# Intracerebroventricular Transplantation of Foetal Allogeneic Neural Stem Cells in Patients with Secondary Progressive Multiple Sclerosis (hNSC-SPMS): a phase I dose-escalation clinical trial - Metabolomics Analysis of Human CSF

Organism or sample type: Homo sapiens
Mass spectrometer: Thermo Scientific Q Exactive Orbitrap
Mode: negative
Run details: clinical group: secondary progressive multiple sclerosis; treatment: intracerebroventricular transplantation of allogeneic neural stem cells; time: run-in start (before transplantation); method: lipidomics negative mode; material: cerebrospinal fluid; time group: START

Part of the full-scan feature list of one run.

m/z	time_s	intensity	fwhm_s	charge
497.1680	274	9.2e3	5	-
206.0934	274	8.9e3	13	-
159.1018	274	8.3e3	9	-
567.2973	274	1.8e4	27	-
438.1774	274	1.4e4	28	-
187.1083	274	7.3e3	4	-
512.3621	274	7.1e3	4	-
425.0539	274	6.7e3	4	-
479.2560	274	1.5e4	55	-
228.1111	274	9.4e3	9	-
762.3951	274	8.5e3	9	-
376.1856	275	1.8e4	41	-
187.8843	275	8.2e3	12	-
300.0444	275	8.2e3	4	-
187.1334	275	8.1e3	8	-
495.2166	275	7.2e3	5	-
198.8395	275	6.4e3	5	-
453.1694	275	4.3e4	52	-
245.8951	275	2.5e4	25	-
164.0709	275	7.3e3	8	-
835.4293	275	6.5e3	3	-
213.1131	275	6.1e3	4	-
288.9957	276	2.9e4	32	-
743.3812	276	8.7e3	7	-
618.4857	276	8.2e3	4	-
413.2225	276	7.8e3	5	-
157.9074	276	2.8e4	60	-
181.0534	276	1.6e4	24	-
535.4104	276	1.4e4	10	-
503.2024	276	1.4e4	31	-
441.2534	276	8.2e3	6	-
307.1949	277	1.3e4	56	-
594.3762	277	1.3e4	5	-
200.1734	277	7.6e3	3	-
293.1802	277	2.5e4	65	-
567.0068	277	2.3e4	29	-
391.1922	277	1.1e4	14	-
490.2538	277	9.6e3	23	-
177.1027	277	8.8e3	8	-
441.0183	277	8.2e3	7	-
222.6795	278	9.4e3	6	-
429.1245	278	9.1e3	15	-
135.0441	278	7.7e3	4	-
720.3474	278	7.5e3	4	-
222.6835	279	1.1e4	2	-
340.2037	279	1.1e4	25	-
201.1128	279	8.7e3	5	-
176.9597	279	7.3e3	4	-
181.9522	279	1.7e4	35	-
245.9839	279	1.0e4	3	-
164.9628	279	8.7e3	2	-
535.4053	279	1.2e4	4	-
359.1505	279	9.9e3	20	-
169.0863	279	9.5e3	3	-
534.3546	279	9.2e3	3	-
241.1195	279	9.0e3	6	-
615.2972	279	8.8e3	7	-
282.2523	279	8.7e3	3	-
468.2898	279	8.6e3	5	-
330.2917	280	1.1e4	5	-
357.1418	280	9.6e3	5	-
245.1062	280	9.2e3	7	-
275.0456	280	9.0e3	4	-
243.8995	281	6.6e4	28	-
195.9328	281	3.3e4	39	-
178.9424	281	1.4e4	57	-
357.0145	281	9.2e3	11	-
200.1734	281	8.7e3	2	-
197.9298	281	1.2e4	35	-
497.1679	281	1.1e4	7	-
337.9454	281	1.1e4	4	-
413.2226	281	7.3e3	3	-
128.0342	281	7.2e3	3	-
192.9582	281	1.2e5	34	-
176.9804	281	1.1e5	30	1
194.9552	281	4.3e4	28	-
190.8587	281	2.0e4	29	-
320.9551	281	1.6e4	11	-
220.0139	281	1.4e4	8	-
171.0142	281	1.2e4	25	-
347.9741	281	1.1e4	13	-
219.9774	282	8.1e4	39	-
203.9996	282	7.1e4	31	-
344.9997	282	5.8e4	3	1
334.9706	282	4.1e4	7	-
361.9902	282	3.1e4	4	-
346.0123	282	2.1e4	4	-
336.9676	282	2.1e4	8	-
501.0272	282	2.1e4	2	-
360.9774	282	1.8e4	3	-
350.9485	282	1.8e4	5	-
192.9944	282	1.7e4	54	-
320.9901	282	1.7e4	5	-
205.9615	282	1.5e4	37	-
212.9476	282	1.3e4	5	-
240.9688	282	1.2e4	22	-
274.9622	282	9.3e3	2	-
374.9929	282	8.7e4	3	-
329.0222	282	4.4e4	4	1
394.9818	282	2.5e4	3	-
377.9856	282	2.4e4	8	-
222.9771	282	2.1e4	4	-
205.9975	282	1.4e4	5	-
247.0139	282	1.3e4	30	-
364.9889	282	1.2e4	2	-
231.0906	282	1.2e4	8	-
172.9935	282	9.4e3	7	-
554.3469	282	8.7e3	2	-
352.9451	282	8.6e3	4	-
220.9958	283	5.0e4	7	-
376.9882	283	4.7e4	5	-
238.9899	283	4.7e4	4	-
441.0185	283	4.3e4	3	1
157.0349	283	4.2e4	6	-
237.9924	283	4.1e4	4	-
379.0043	283	3.9e4	3	1
425.0411	283	3.3e4	3	-
392.9659	283	2.9e4	4	-
378.9842	283	2.8e4	4	-
456.9958	283	1.9e4	3	-
258.9845	283	1.9e4	4	-
393.9631	283	1.8e4	23	-
476.9852	283	1.7e4	2	-
434.2187	283	1.5e4	13	-
523.0214	283	1.5e4	2	-
286.0010	283	1.5e4	25	-
352.9337	283	1.3e4	3	-
507.0446	283	1.2e4	2	-
272.1509	283	1.0e4	12	-
211.9190	283	9.6e3	2	-
299.0067	283	1.2e5	3	1
400.9989	283	4.0e4	3	-
269.0135	283	3.9e4	3	-
303.0229	283	3.5e4	3	-
318.9944	283	3.2e4	4	-
463.0130	283	2.4e4	2	-
284.9912	283	2.3e4	3	-
194.9814	283	2.3e4	4	-
254.9489	283	2.2e4	3	-
194.9279	283	1.9e4	2	-
351.0170	283	1.9e4	2	-
458.9918	283	1.6e4	2	-
386.9833	283	1.6e4	2	-
341.1096	283	1.2e4	4	-
376.9550	283	9.9e3	2	-
301.9815	283	9.5e3	2	-
340.9875	283	9.3e3	2	-
394.9613	283	8.5e3	3	-
187.1083	283	7.8e3	4	-
365.0323	284	7.5e4	2	-
305.0236	284	7.3e4	32	-
381.0107	284	4.5e4	3	-
316.9793	284	4.1e4	3	-
178.9501	284	3.7e4	2	-
260.9541	284	3.3e4	2	-
325.0173	284	3.2e4	3	-
238.8920	284	3.1e4	5	-
238.9691	284	3.1e4	27	-
447.0354	284	3.1e4	2	-
407.0206	284	3.0e4	3	-
161.0097	284	2.8e4	2	-
317.9768	284	2.2e4	3	-
260.8740	284	2.1e4	2	-
243.9532	284	2.1e4	13	-
271.9412	284	2.0e4	4	-
174.9540	284	2.0e4	31	-
172.9573	284	1.7e4	3	-
190.9856	284	1.6e4	31	-
127.0002	284	1.6e4	4	-
229.9298	284	1.2e4	3	-
373.0111	284	1.2e4	3	-
154.9465	284	1.1e4	4	-
215.0048	284	1.1e4	4	-
168.0020	284	1.1e4	3	-
196.9940	284	1.1e4	3	-
141.0523	284	4.9e4	12	-
398.9827	284	3.0e4	3	-
480.9859	284	1.3e4	4	-
174.9334	284	9.0e3	4	-
240.1608	284	7.9e3	12	-
143.0816	284	6.9e3	7	-
222.6791	285	1.8e4	4	-
199.0974	285	8.4e3	4	-
286.2029	285	6.3e3	2	-
159.9748	285	4.2e4	11	-
156.9802	285	1.7e4	19	-
375.0423	285	1.5e4	10	-
204.1237	285	1.1e4	2	-
543.1199	285	1.1e4	8	-
264.1358	285	8.9e3	3	-
327.1932	285	8.1e3	4	-
187.0872	285	7.3e3	3	-
179.1183	285	6.4e3	6	-
249.1245	286	9.2e3	7	-
229.1444	286	8.5e3	19	-
341.2085	286	8.4e3	15	-
235.1089	286	8.0e3	10	-
238.1450	286	8.0e3	6	-
240.1241	286	7.0e3	7	-
131.0703	286	5.7e3	3	-
